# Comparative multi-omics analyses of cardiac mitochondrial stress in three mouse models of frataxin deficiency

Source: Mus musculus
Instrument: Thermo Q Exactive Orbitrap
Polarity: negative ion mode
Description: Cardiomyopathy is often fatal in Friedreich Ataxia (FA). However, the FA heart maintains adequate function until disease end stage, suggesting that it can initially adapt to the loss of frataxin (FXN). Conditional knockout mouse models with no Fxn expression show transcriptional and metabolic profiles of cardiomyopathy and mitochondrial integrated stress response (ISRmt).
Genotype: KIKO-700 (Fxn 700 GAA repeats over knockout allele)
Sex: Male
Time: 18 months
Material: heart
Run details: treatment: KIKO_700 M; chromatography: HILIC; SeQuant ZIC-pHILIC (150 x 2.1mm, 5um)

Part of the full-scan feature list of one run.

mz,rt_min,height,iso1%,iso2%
154.993,17.11,1.6e4,-,-
141.011,17.11,1.5e4,-,-
117.929,17.13,1.4e5,8,-
334.969,17.13,1.4e4,-,-
125.047,17.13,1.4e4,-,-
202.987,17.13,1.2e4,-,-
256.991,17.15,5.5e4,-,-
291.027,17.15,3.5e4,-,-
148.023,17.15,1.6e4,-,-
99.028,17.15,1.2e4,-,-
132.900,17.18,4.2e4,-,-
120.035,17.18,3.2e4,-,-
137.892,17.18,3.2e4,-,-
89.027,17.18,3.0e4,-,-
145.041,17.18,1.8e4,-,-
196.910,17.18,1.5e4,-,-
114.030,17.18,1.5e4,-,-
152.035,17.20,1.2e5,-,-
135.895,17.20,8.4e4,-,-
149.024,17.20,4.9e4,-,-
183.066,17.20,1.3e4,-,-
159.041,17.20,1.3e4,-,-
138.067,17.20,1.2e4,-,-
151.040,17.22,7.3e4,-,-
162.983,17.22,1.4e4,-,-
440.946,17.22,1.2e4,-,-
213.026,17.24,1.7e4,-,-
137.003,17.27,8.6e4,-,-
260.976,17.27,8.4e4,-,-
299.007,17.27,6.3e4,-,-
381.009,17.27,3.2e4,-,-
374.961,17.27,1.5e4,-,-
117.024,17.27,1.3e4,-,-
261.017,17.29,2.3e4,-,-
358.943,17.29,1.5e4,-,-
342.979,17.29,1.3e4,-,-
469.029,17.29,1.3e4,-,-
141.011,17.31,1.7e4,-,-
89.002,17.31,1.3e4,-,-
179.045,17.33,4.4e4,-,-
177.032,17.33,2.9e4,-,-
105.038,17.33,1.7e4,-,-
205.025,17.33,1.5e4,-,-
200.954,17.33,1.3e4,-,-
166.994,17.33,1.2e4,-,-
222.028,17.36,3.4e4,26,-
282.958,17.38,7.1e4,-,-
180.017,17.38,2.5e4,-,-
119.947,17.38,1.9e4,-,-
100.986,17.38,1.5e4,-,-
136.015,17.38,1.4e4,-,-
108.045,17.40,6.4e4,-,-
141.022,17.40,1.9e4,-,-
258.913,17.40,1.6e4,-,-
118.030,17.40,1.6e4,-,-
186.041,17.40,1.2e4,-,-
121.031,17.43,9.1e4,-,-
109.029,17.43,6.9e4,-,-
139.040,17.43,3.3e4,-,-
177.034,17.43,2.3e4,-,-
128.030,17.43,1.8e4,-,-
92.034,17.43,1.7e4,-,-
138.039,17.43,1.4e4,-,-
142.020,17.45,1.4e5,19,-
263.035,17.45,6.2e4,-,-
167.035,17.45,4.4e4,-,-
116.934,17.45,2.0e4,-,-
182.009,17.45,1.3e4,-,-
143.991,17.47,6.1e4,-,-
246.981,17.47,5.6e4,-,-
149.061,17.47,5.2e4,-,-
263.012,17.47,4.9e4,-,-
135.031,17.47,4.8e4,-,-
364.960,17.47,4.5e4,-,-
387.026,17.47,3.5e4,-,-
365.031,17.47,2.3e4,-,-
446.964,17.47,2.2e4,-,-
219.007,17.47,1.6e4,-,-
410.987,17.47,1.5e4,-,-
116.972,17.49,1.3e5,-,-
146.966,17.49,1.2e5,-,-
181.009,17.49,6.1e4,-,-
134.025,17.49,3.4e4,-,-
345.015,17.49,2.7e4,-,-
328.984,17.49,2.7e4,-,-
463.012,17.49,1.8e4,-,-
286.974,17.49,1.6e4,-,-
173.118,17.49,1.2e4,-,-
